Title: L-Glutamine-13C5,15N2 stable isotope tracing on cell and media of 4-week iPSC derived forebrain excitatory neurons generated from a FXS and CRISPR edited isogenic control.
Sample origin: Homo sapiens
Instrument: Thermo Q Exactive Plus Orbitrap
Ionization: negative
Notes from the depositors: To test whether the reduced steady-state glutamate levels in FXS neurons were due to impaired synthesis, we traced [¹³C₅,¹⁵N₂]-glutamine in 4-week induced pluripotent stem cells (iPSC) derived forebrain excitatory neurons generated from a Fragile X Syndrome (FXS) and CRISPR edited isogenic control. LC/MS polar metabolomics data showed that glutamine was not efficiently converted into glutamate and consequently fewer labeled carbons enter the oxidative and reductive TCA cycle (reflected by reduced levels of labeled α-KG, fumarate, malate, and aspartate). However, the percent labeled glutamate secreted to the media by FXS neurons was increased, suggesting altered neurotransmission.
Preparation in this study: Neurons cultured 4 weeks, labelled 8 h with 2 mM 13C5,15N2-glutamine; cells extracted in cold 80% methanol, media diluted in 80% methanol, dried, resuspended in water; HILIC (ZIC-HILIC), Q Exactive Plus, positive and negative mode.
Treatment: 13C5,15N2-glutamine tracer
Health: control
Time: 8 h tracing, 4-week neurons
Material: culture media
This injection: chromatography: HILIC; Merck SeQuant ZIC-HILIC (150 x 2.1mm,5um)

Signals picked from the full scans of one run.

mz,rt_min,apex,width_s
146.045,8.54,2.5e7,23
151.062,8.54,1.1e7,23
147.042,8.54,8.1e6,23
147.048,8.54,7.8e6,10
149.055,8.54,6.5e6,23
152.059,8.54,4.8e6,23
129.031,8.54,2.1e6,4
89.023,8.54,1.9e6,23
149.049,8.54,1.6e6,14
133.026,8.54,1.4e6,8
112.039,8.54,1.3e6,16
174.040,8.57,1.8e8,24
130.050,8.57,1.2e7,24
175.037,8.57,7.9e6,25
128.034,8.57,7.4e6,25
214.048,8.57,6.3e6,16
132.029,8.57,5.5e6,10
88.039,8.57,4.4e6,17
78.958,8.57,3.1e6,7
177.050,8.57,2.8e6,23
133.051,8.57,2.8e6,11
114.018,8.57,2.7e6,11
150.052,8.57,2.6e6,8
148.045,8.57,2.6e6,23
130.086,8.57,1.9e6,10
131.044,8.57,1.8e6,8
133.032,8.57,1.7e6,13
115.002,8.57,1.3e6,6
103.058,8.57,9.9e5,11
178.053,8.59,5.2e6,24
179.050,8.59,2.0e6,24
178.047,8.61,9.9e5,25
182.058,8.64,8.7e6,18
244.059,8.64,4.9e6,16
114.055,8.64,2.1e6,52
96.968,8.66,9.8e6,17
132.029,8.66,7.5e6,6
106.040,8.66,5.0e6,6
78.958,8.66,4.5e6,10
107.035,8.66,2.4e6,6
130.086,8.66,1.8e6,97
109.039,8.66,1.6e6,6
83.024,8.66,1.4e6,6
145.051,8.66,1.4e6,6
132.056,8.66,1.1e6,6
168.042,8.66,9.6e5,16
91.029,8.66,8.9e5,6
122.984,8.66,8.6e5,18
160.061,8.71,2.1e6,17
134.036,8.73,2.2e6,11
132.029,8.76,1.1e7,9
133.026,8.76,3.1e6,13
136.043,8.76,3.0e6,17
133.032,8.76,2.6e6,10
137.040,8.76,1.0e6,17
134.030,8.76,9.1e5,14
135.033,8.76,9.0e5,7
194.012,8.80,1.2e6,10
171.006,8.83,3.3e6,11
426.023,8.92,1.3e6,16
87.007,8.95,8.7e5,20
147.029,8.97,3.5e6,20
152.046,8.97,1.2e6,19
607.073,9.00,3.6e6,13
210.028,9.00,2.1e6,16
129.018,9.00,1.4e6,23
117.018,9.00,1.4e6,19
606.076,9.00,1.2e6,13
608.071,9.00,2.4e6,13
94.979,9.04,4.7e6,4
168.990,9.04,2.4e6,17
112.050,9.04,2.1e6,25
338.989,9.04,1.4e6,12
361.018,9.04,1.0e6,13
191.019,9.07,1.7e6,22
128.034,9.09,8.8e5,7
101.023,9.12,1.9e6,22
145.013,9.14,2.7e6,16
150.030,9.14,1.3e6,10
78.958,9.16,6.1e6,17
168.993,9.16,9.0e5,13
167.996,9.19,3.1e6,13
96.968,9.21,1.8e7,4
137.027,9.21,1.4e6,6
229.012,9.24,9.3e5,14
140.011,9.26,1.1e7,16
78.958,9.31,3.4e7,7
89.023,9.31,1.9e6,32
115.002,9.31,1.7e6,7
237.989,9.33,1.6e6,12
106.040,9.36,1.5e6,6
292.924,9.38,2.7e6,20
107.035,9.38,8.8e5,7
96.968,9.40,1.0e8,16
78.958,9.40,4.1e7,7
194.946,9.40,3.2e7,16
176.935,9.40,2.7e7,16
414.846,9.40,3.7e6,16
158.924,9.40,1.7e6,14
334.880,9.40,9.7e5,26
512.823,9.41,1.1e6,19
137.027,9.43,9.4e6,10
116.006,9.45,9.8e5,10
210.007,9.48,4.6e6,17
259.023,9.48,1.9e6,20
211.004,9.48,1.1e6,16
136.023,9.50,5.1e6,11
89.023,9.50,2.3e6,32
128.034,9.50,1.1e6,52
161.045,9.50,1.0e6,35
133.013,9.52,4.4e7,17
137.027,9.52,1.2e7,9
134.016,9.52,1.1e7,16
135.020,9.52,9.3e6,13
115.002,9.52,5.0e6,17
119.016,9.52,1.3e6,16
117.009,9.52,1.0e6,11
179.055,9.55,8.4e6,16
78.958,9.62,2.2e7,10
106.040,9.67,1.4e7,4
107.035,9.67,7.7e6,4
132.056,9.67,3.6e6,4
145.051,9.67,3.5e6,4
109.040,9.67,3.0e6,6
131.035,9.67,2.7e6,4
118.040,9.67,2.0e6,4
91.029,9.67,1.9e6,6
157.051,9.67,1.8e6,4
130.040,9.67,1.7e6,4
122.035,9.67,1.6e6,4
148.051,9.67,1.6e6,4
134.035,9.67,1.6e6,4
120.056,9.67,1.6e6,4
171.067,9.67,1.5e6,4
121.051,9.67,1.5e6,6
105.045,9.67,1.4e6,6
133.051,9.67,1.3e6,6
163.062,9.67,1.2e6,6
136.051,9.67,1.2e6,6
90.008,9.67,1.1e6,4
159.067,9.67,1.1e6,4
150.066,9.67,1.0e6,6
121.040,9.67,9.3e5,6
123.055,9.67,8.6e5,6
147.067,9.67,8.4e5,4
92.024,9.67,8.3e5,6
162.066,9.67,8.1e5,4
289.033,9.67,1.4e6,14
96.968,9.72,2.7e7,13
78.958,9.72,1.0e7,13
135.029,9.79,5.1e6,22
207.014,9.79,8.6e5,19
505.989,9.84,7.0e6,20
565.049,9.84,4.6e6,15
566.047,9.84,3.2e6,15
527.958,9.84,1.0e6,16
569.055,9.84,1.0e6,15
106.040,9.86,5.9e6,6
107.035,9.86,3.0e6,6
109.040,9.86,2.0e6,7
83.024,9.86,1.5e6,7
145.051,9.86,1.4e6,6
132.056,9.86,1.4e6,7
91.029,9.86,1.1e6,6
131.035,9.86,8.7e5,6
148.051,9.86,8.5e5,6
122.035,9.86,8.1e5,6
134.046,9.91,1.7e6,23
96.968,9.98,1.2e7,6
134.046,10.01,1.7e6,29
184.985,10.03,1.9e6,19
259.023,10.08,1.4e6,16
401.061,10.13,3.5e6,19
489.077,10.13,9.0e5,14
303.084,10.17,1.7e7,17
285.073,10.17,5.1e6,17
128.034,10.17,1.1e6,12
96.968,10.30,6.6e6,12
168.980,10.32,3.6e7,19
150.970,10.32,1.1e6,19
94.979,10.37,3.5e6,55
170.976,10.37,1.7e6,19
96.968,10.51,4.8e6,9
165.040,10.51,8.5e5,15
166.974,10.56,1.1e6,12
89.023,10.61,1.7e6,46
94.979,10.63,3.4e6,6
611.146,10.71,2.5e6,14
612.146,10.71,1.9e6,14
616.162,10.71,1.5e6,14
617.161,10.71,1.2e6,14
614.155,10.71,1.0e6,14
96.959,10.78,2.3e6,25
130.086,10.80,1.2e6,29
128.034,10.80,8.2e5,10
128.034,10.90,9.2e5,6
191.019,10.93,2.3e7,41
192.022,10.93,6.3e6,39
193.026,10.93,4.4e6,36
196.036,10.93,4.0e6,42
